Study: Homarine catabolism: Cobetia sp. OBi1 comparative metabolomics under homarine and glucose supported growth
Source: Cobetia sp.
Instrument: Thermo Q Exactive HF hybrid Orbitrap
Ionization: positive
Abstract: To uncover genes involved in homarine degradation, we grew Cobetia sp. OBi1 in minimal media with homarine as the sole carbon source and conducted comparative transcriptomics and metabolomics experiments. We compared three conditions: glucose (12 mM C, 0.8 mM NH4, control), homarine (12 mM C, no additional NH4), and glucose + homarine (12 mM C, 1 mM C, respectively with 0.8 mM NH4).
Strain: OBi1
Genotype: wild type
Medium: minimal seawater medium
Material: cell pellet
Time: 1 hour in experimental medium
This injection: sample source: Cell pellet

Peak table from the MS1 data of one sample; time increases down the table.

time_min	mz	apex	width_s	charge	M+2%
7.85	97.051	8.6e3	15	-	-
7.85	130.123	8.4e3	35	-	-
7.85	179.064	8.1e3	25	-	-
7.85	195.051	7.7e3	6	-	-
7.87	96.056	3.6e4	17	-	-
7.87	201.171	1.6e4	15	-	-
7.87	106.065	1.4e4	33	-	-
7.87	164.092	1.3e4	34	-	-
7.87	127.123	8.7e3	15	-	-
7.87	164.136	8.2e3	24	-	-
7.87	185.128	7.7e3	15	-	-
7.87	198.113	7.7e3	26	-	-
7.88	194.067	2.1e4	18	-	-
7.88	158.118	1.5e4	104	-	-
7.88	128.143	1.1e4	71	-	-
7.88	126.078	9.2e3	9	-	-
7.88	210.058	9.2e3	61	-	-
7.88	162.076	8.4e3	10	-	-
7.88	105.069	7.8e3	12	-	-
7.88	150.091	7.7e3	17	-	-
7.90	199.038	4.7e4	61	-	-
7.90	197.040	4.4e4	56	-	-
7.90	134.096	1.2e4	19	-	-
7.90	150.027	1.2e4	80	-	-
7.90	117.102	1.2e4	55	-	-
7.90	208.181	1.1e4	93	-	-
7.90	144.102	1.0e4	95	-	-
7.90	220.169	9.0e3	19	-	-
7.90	226.053	7.7e3	18	-	-
7.92	89.071	1.7e4	74	-	-
7.92	164.107	7.8e3	20	-	-
7.95	134.081	1.1e4	33	-	-
7.95	438.379	9.1e3	16	-	-
7.95	121.040	8.5e3	14	-	-
7.95	208.170	8.5e3	39	-	-
7.95	272.143	7.7e3	21	-	-
7.97	106.053	3.5e4	11	-	-
7.97	126.053	1.3e4	47	-	-
7.97	186.953	1.1e4	12	-	-
7.97	186.185	9.8e3	23	-	-
7.97	391.961	9.6e3	7	-	-
7.97	336.326	8.3e3	29	-	-
7.97	228.232	8.1e3	8	-	-
8.00	140.871	1.3e4	63	-	-
8.06	129.054	9.7e3	34	-	-
8.06	260.150	8.8e3	19	-	-
8.06	168.158	8.3e3	26	-	-
8.07	175.108	7.4e4	38	-	-
8.07	123.040	3.7e4	71	-	-
8.07	106.053	3.2e4	16	-	-
8.07	139.988	2.0e4	108	-	-
8.07	163.075	1.2e4	96	-	-
8.07	124.076	1.2e4	92	-	-
8.07	234.185	1.1e4	35	-	-
8.07	286.213	9.2e3	16	-	-
8.07	312.229	8.4e3	23	-	-
8.07	203.053	8.2e3	23	-	-
8.07	250.941	8.0e3	6	-	-
8.09	94.066	7.2e4	219	-	-
8.09	173.092	2.3e4	75	-	-
8.09	368.098	2.1e4	45	-	-
8.09	130.967	1.4e4	35	-	-
8.09	91.042	1.2e4	98	-	-
8.09	132.077	1.2e4	88	-	-
8.09	226.180	1.1e4	98	-	-
8.09	172.153	1.1e4	47	-	-
8.09	160.133	9.8e3	42	-	-
8.09	160.074	8.6e3	12	-	-
8.09	145.080	8.5e3	35	-	-
8.09	166.059	7.8e3	8	-	-
8.11	721.506	8.3e3	37	-	-
8.12	140.082	1.2e4	19	-	-
8.12	289.176	1.1e4	60	-	-
8.12	62.982	8.7e3	13	-	-
8.14	262.238	1.0e4	68	-	-
8.14	117.139	9.4e3	21	-	-
8.14	234.145	9.3e3	26	-	-
8.14	120.093	8.1e3	5	-	-
8.16	423.182	1.1e4	18	-	-
8.19	158.081	2.2e4	56	-	-
8.19	101.108	1.4e4	105	-	-
8.19	227.010	1.3e4	32	-	-
8.19	145.979	1.2e4	44	-	-
8.19	135.102	1.2e4	95	-	-
8.19	106.075	9.8e3	21	-	-
8.19	357.098	9.1e3	41	-	-
8.19	186.185	8.2e3	6	-	-
8.20	367.983	3.7e4	18	-	-
8.20	149.013	3.4e4	15	-	-
8.20	144.065	2.6e4	18	-	-
8.20	115.042	1.9e4	16	-	-
8.20	400.992	1.5e4	15	-	-
8.20	613.066	1.4e4	11	-	-
8.20	108.056	1.3e4	18	-	-
8.20	447.347	1.2e4	67	-	-
8.20	337.983	1.1e4	46	-	-
8.20	114.075	1.1e4	66	-	-
8.20	342.107	1.1e4	34	-	-
8.20	138.969	9.2e3	45	-	-
8.20	272.142	8.7e3	11	-	-
8.20	297.192	8.3e3	13	-	-
8.22	509.160	8.5e4	13	1	-
8.22	455.181	8.1e4	17	-	-
8.22	282.049	7.4e4	18	-	-
8.22	369.981	3.3e4	18	-	-
8.22	250.051	2.8e4	42	-	-
8.22	124.112	1.2e4	40	-	-
8.22	579.070	1.2e4	14	-	-
8.22	611.068	1.1e4	12	-	-
8.22	183.149	1.1e4	81	-	-
8.22	112.359	1.1e4	10	-	-
8.22	516.055	1.1e4	16	-	-
8.22	140.011	1.1e4	55	-	-
8.22	525.134	1.0e4	6	-	-
8.22	111.743	9.4e3	11	-	-
8.22	166.064	8.3e3	9	-	-
8.24	164.067	5.8e4	98	-	-
8.24	245.090	5.5e4	13	-	-
8.24	267.155	3.0e4	20	-	-
8.24	139.018	2.0e4	103	-	-
8.24	183.169	1.4e4	63	-	-
8.24	135.066	1.3e4	19	-	-
8.24	448.026	1.2e4	18	-	-
8.24	82.066	1.2e4	68	-	-
8.24	460.269	1.1e4	29	-	-
8.24	581.069	1.1e4	10	-	-
8.24	63.064	1.1e4	23	-	-
8.24	127.123	8.7e3	24	-	-
8.24	428.275	8.3e3	11	-	-
8.24	172.110	7.9e3	13	-	-
8.25	138.055	8.8e4	56	1	-
8.25	222.097	6.3e4	39	-	-
8.25	94.040	6.1e4	18	-	-
8.25	186.076	4.1e4	43	-	-
8.25	539.131	2.7e4	13	-	-
8.25	247.084	1.6e4	15	-	-
8.25	126.128	1.5e4	38	-	-
8.25	387.162	1.3e4	16	-	-
8.25	385.954	1.2e4	9	-	-
8.25	114.128	1.2e4	83	-	-
8.25	465.183	1.1e4	9	-	-
8.25	126.091	9.4e3	50	-	-
8.25	538.037	8.7e3	9	-	-
8.25	291.272	8.5e3	13	-	-
8.25	104.107	8.5e3	11	-	-
8.25	180.044	8.1e3	8	-	-
8.25	109.081	7.7e3	20	-	-
8.27	302.146	6.9e4	14	-	-
8.27	73.085	4.9e4	35	-	-
8.27	413.124	1.7e4	30	-	-
8.27	383.956	1.2e4	10	-	-
8.27	159.113	9.9e3	12	-	-
8.27	471.889	8.8e3	16	-	-
8.29	60.058	4.5e4	21	-	-
8.29	494.073	3.9e4	13	-	-
8.29	477.163	3.4e4	18	-	-
8.29	157.170	2.8e4	83	-	-
8.29	348.067	1.3e4	17	-	-
8.29	67.030	8.0e3	17	-	-
8.30	124.087	5.6e4	94	-	-
8.30	114.055	3.0e4	23	-	-
8.30	123.081	1.7e4	12	-	-
8.30	456.184	1.7e4	15	-	-
8.30	126.055	1.3e4	39	-	-
8.30	136.971	1.1e4	35	-	-
8.30	243.207	1.0e4	42	-	-
8.30	202.217	1.0e4	45	-	-
8.30	226.211	9.1e3	17	-	-
8.32	368.067	4.2e4	25	-	-
8.32	145.097	1.2e4	91	-	-
8.32	286.213	9.6e3	5	-	-
8.34	395.142	7.3e4	12	1	-
8.34	156.138	1.2e4	67	-	-
8.34	179.064	1.0e4	17	-	-
8.34	356.218	8.5e3	27	-	-
8.35	210.196	3.3e4	93	-	-
8.35	196.064	2.8e4	22	-	-
8.35	186.952	1.2e4	10	-	-
8.35	168.065	1.1e4	26	-	-
8.35	168.123	1.0e4	28	-	-
8.35	155.087	9.4e3	9	-	-
8.35	417.122	9.1e3	11	-	-
8.35	105.068	9.0e3	13	-	-
8.35	178.058	8.4e3	7	-	-
8.37	117.114	2.2e4	26	-	-
8.37	67.042	1.0e4	36	-	-
8.37	136.051	9.6e3	20	-	-
8.38	420.122	3.9e4	11	-	-
8.38	148.097	2.3e4	20	-	-
8.38	220.133	1.8e4	66	-	-
8.38	257.186	1.6e4	47	-	-
8.38	226.107	1.3e4	74	-	-
8.38	220.169	9.0e3	20	-	-
8.40	125.130	5.3e4	26	-	-
8.40	162.112	4.2e4	18	-	-
8.40	187.144	2.2e4	86	-	-
8.40	328.085	1.8e4	13	-	-
8.40	129.139	1.5e4	78	-	-
8.40	269.136	1.0e4	10	-	-
8.40	182.190	9.2e3	11	-	-
8.40	171.049	9.1e3	8	-	-
8.40	473.265	7.9e3	7	-	-
8.42	106.053	3.9e4	22	-	-
8.42	272.133	3.7e4	11	-	-
8.42	228.143	3.5e4	15	-	-
8.42	119.083	3.3e4	31	-	-
8.42	242.123	2.7e4	14	-	-
8.42	313.143	2.4e4	196	-	-
8.42	306.103	1.4e4	12	-	-
8.42	90.055	1.3e4	106	-	-
8.42	180.982	1.1e4	45	-	-
8.42	212.212	1.1e4	58	-	-
8.42	140.082	1.0e4	34	-	-
8.42	228.232	1.0e4	44	-	-
8.42	155.557	9.2e3	13	-	-
8.42	68.050	8.1e3	20	-	-
8.42	188.128	7.9e3	8	-	-
8.43	197.114	8.5e4	15	-	-
8.43	258.117	8.4e4	14	-	-
8.43	216.107	2.9e4	14	-	-
8.43	135.030	2.4e4	17	-	-
8.43	190.013	1.8e4	12	-	-
8.43	102.067	1.8e4	67	-	-
8.43	179.024	1.7e4	12	-	-
8.43	79.125	1.5e4	20	-	-
8.43	113.000	1.3e4	15	-	-
8.43	142.086	1.2e4	105	-	-
8.43	359.103	1.1e4	16	-	-
8.43	120.093	1.1e4	19	-	-
8.43	193.095	1.1e4	16	-	-
8.43	536.165	9.5e3	12	-	-
8.43	366.142	8.6e3	8	-	-
8.43	335.986	7.7e3	12	-	-
8.45	193.010	7.0e4	13	-	-
8.45	276.128	5.5e4	10	-	-
8.45	153.054	4.4e4	15	-	-
8.45	331.083	3.9e4	11	-	-
8.45	153.041	3.2e4	16	-	-
8.45	309.101	3.1e4	10	-	-
8.45	110.035	2.2e4	13	-	-
8.45	146.092	2.1e4	14	-	-
8.45	161.096	1.9e4	52	-	-
8.45	131.043	1.9e4	18	-	-
8.45	235.080	1.6e4	42	-	-
8.45	202.100	1.5e4	11	-	-
8.45	273.130	1.3e4	6	-	-
8.45	315.158	1.1e4	14	-	-
8.45	198.112	9.2e3	15	-	-
8.47	113.033	7.5e4	16	-	-
8.47	213.107	1.8e4	16	-	-
8.47	255.120	1.4e4	16	-	-
8.47	244.191	1.1e4	87	-	-
8.47	234.185	9.5e3	36	-	-
8.47	199.115	8.7e3	7	-	-
8.47	114.066	8.4e3	38	-	-
8.47	423.183	8.3e3	10	-	-
8.48	153.090	3.8e4	28	-	-
8.48	243.154	2.0e4	14	-	-
8.48	168.158	9.3e3	15	-	-
8.50	218.062	1.6e4	12	-	-
8.50	187.037	1.3e4	20	-	-
8.50	229.199	1.3e4	78	-	-
8.50	100.040	1.3e4	96	-	-
8.50	116.985	1.1e4	8	-	-
8.50	333.169	1.0e4	10	-	-
8.50	121.051	9.5e3	22	-	-
8.50	114.987	9.1e3	20	-	-
8.51	198.097	2.1e4	37	-	-
8.51	156.045	1.9e4	18	-	-
8.51	203.053	1.2e4	22	-	-
8.51	753.022	1.2e4	23	-	-
8.51	763.007	1.0e4	16	-	-
8.51	137.046	9.6e3	18	-	-
8.51	256.263	9.1e3	39	-	-
8.51	100.051	8.8e3	14	-	-
8.53	139.050	6.4e4	28	1	-
8.53	759.013	2.8e4	21	-	-
8.53	755.019	2.2e4	23	-	-
8.53	761.010	1.9e4	20	-	-
8.53	205.090	9.6e3	20	-	-
8.53	126.091	9.2e3	23	-	-
8.55	339.345	2.3e4	40	-	-
8.55	284.133	1.8e4	9	-	-
8.55	171.138	1.0e4	12	-	-
8.55	336.326	1.0e4	13	-	-
8.55	181.998	8.5e3	7	-	-
8.56	188.054	3.5e4	11	-	-
8.56	167.070	2.4e4	16	-	-
8.56	82.945	1.1e4	35	-	-
8.56	279.019	9.4e3	13	-	-
8.58	757.016	3.1e4	21	-	-
8.58	240.142	2.5e4	32	-	-
8.58	198.124	2.0e4	76	-	-
8.58	126.055	1.2e4	39	-	-
8.58	180.102	9.0e3	53	-	-
8.58	257.074	8.7e3	9	-	-
8.58	415.211	8.5e3	15	-	-
8.58	521.245	7.9e3	4	-	-
8.60	257.153	3.0e4	20	-	-
8.60	98.985	1.6e4	34	-	-
8.60	195.088	1.6e4	31	-	-
8.60	244.118	1.6e4	23	-	-
8.60	123.080	1.4e4	32	-	-
8.60	140.057	1.3e4	20	-	-
8.60	182.067	1.1e4	20	-	-
8.60	172.097	1.1e4	28	-	-
8.60	182.190	9.9e3	37	-	-
8.60	196.080	9.8e3	30	-	-
8.60	341.174	9.7e3	15	-	-
8.60	289.176	8.0e3	11	-	-
8.60	520.355	7.7e3	13	-	-
8.61	129.102	2.7e4	22	-	-
8.61	280.150	2.0e4	12	-	-
8.61	203.103	1.1e4	28	-	-
8.63	158.154	3.1e4	60	-	-
8.63	184.072	3.0e4	14	-	-
8.63	164.057	2.3e4	15	-	-
8.63	380.067	1.9e4	14	-	-
8.63	185.128	9.3e3	23	-	-
8.63	252.119	8.5e3	8	-	-
8.63	113.060	8.1e3	7	-	-
8.63	141.047	7.8e3	15	-	-
8.63	332.185	7.7e3	9	-	-
8.65	103.051	1.7e4	14	-	-
8.65	132.091	1.6e4	12	-	-
8.65	114.105	9.3e3	29	-	-
8.65	178.058	8.0e3	12	-	-
8.66	80.948	2.6e4	39	-	-
8.66	115.095	1.2e4	89	-	-
8.66	145.985	9.6e3	19	-	-
8.68	235.092	1.8e4	13	-	-
8.68	517.119	9.9e3	18	-	-
8.68	336.326	8.8e3	16	-	-
8.68	184.030	8.2e3	6	-	-
8.68	175.054	7.8e3	7	-	-
8.68	139.075	7.6e3	16	-	-
8.70	190.050	3.6e4	189	-	-
8.70	120.066	1.3e4	19	-	-
8.71	106.053	3.8e4	35	-	-
8.71	142.080	2.3e4	14	-	-
8.73	136.022	1.2e4	37	-	-
8.73	152.071	7.6e3	13	-	-
8.75	140.011	1.2e4	40	-	-
8.75	131.083	1.1e4	11	-	-
8.75	168.123	9.5e3	25	-	-
8.78	71.050	8.7e3	10	-	-
8.80	295.129	3.6e4	17	1	-
8.80	198.149	1.0e4	10	-	-
8.80	139.095	7.8e3	8	-	-
8.82	673.280	1.1e4	25	-	-
8.82	578.573	1.1e4	19	-	-
8.83	392.287	8.8e3	5	-	-
8.85	156.138	9.4e3	12	-	-
8.85	244.129	8.5e3	25	-	-
8.87	166.086	1.0e4	18	-	-
8.87	113.060	7.6e3	9	-	-
8.88	133.063	1.2e4	7	-	-
8.90	580.569	1.3e4	12	-	-
8.90	173.128	7.9e3	18	-	-
8.90	438.379	7.8e3	18	-	-
8.91	117.102	1.0e4	28	-	-
8.93	167.154	8.4e4	91	-	-
8.93	128.048	3.7e4	11	-	-
8.93	672.278	3.4e4	24	-	-
8.93	336.642	1.3e4	18	-	-
8.93	100.040	8.6e3	5	-	-
8.93	554.536	8.3e3	10	-	-
8.93	165.113	7.9e3	15	-	-
8.93	738.580	7.7e3	9	-	-
8.95	104.107	1.1e4	13	-	-
8.95	199.037	8.8e3	7	-	-
8.95	100.051	8.5e3	10	-	-
8.95	171.185	7.7e3	20	-	-
8.96	82.049	2.2e4	21	-	-
8.96	227.006	9.9e3	23	-	-
8.96	733.996	8.1e3	17	-	-
8.98	176.092	3.3e4	16	-	-
8.98	95.019	1.1e4	16	-	-
8.98	164.136	9.2e3	26	-	-
8.98	119.086	9.0e3	7	-	-
9.00	262.238	1.2e4	29	-	-
9.01	366.051	1.6e4	16	-	-
9.03	493.214	2.4e4	15	-	-
9.03	117.068	2.2e4	15	-	-
9.03	120.095	1.5e4	6	-	-
9.03	580.569	1.2e4	9	-	-
9.03	482.405	8.6e3	10	-	-
9.06	96.056	7.0e4	13	-	-
9.06	125.071	5.4e4	48	-	-
9.06	120.056	4.6e4	9	-	-
9.06	119.069	4.3e4	15	-	-
9.06	76.103	3.9e4	13	-	-
9.06	477.191	2.9e4	11	-	-
9.06	125.082	2.3e4	70	-	-
9.06	96.064	2.1e4	14	-	-
9.06	175.054	1.1e4	10	-	-
9.06	236.074	1.0e4	4	-	-
9.06	186.185	1.0e4	19	-	-
9.06	61.061	9.8e3	11	-	-
9.06	389.120	9.7e3	10	-	-
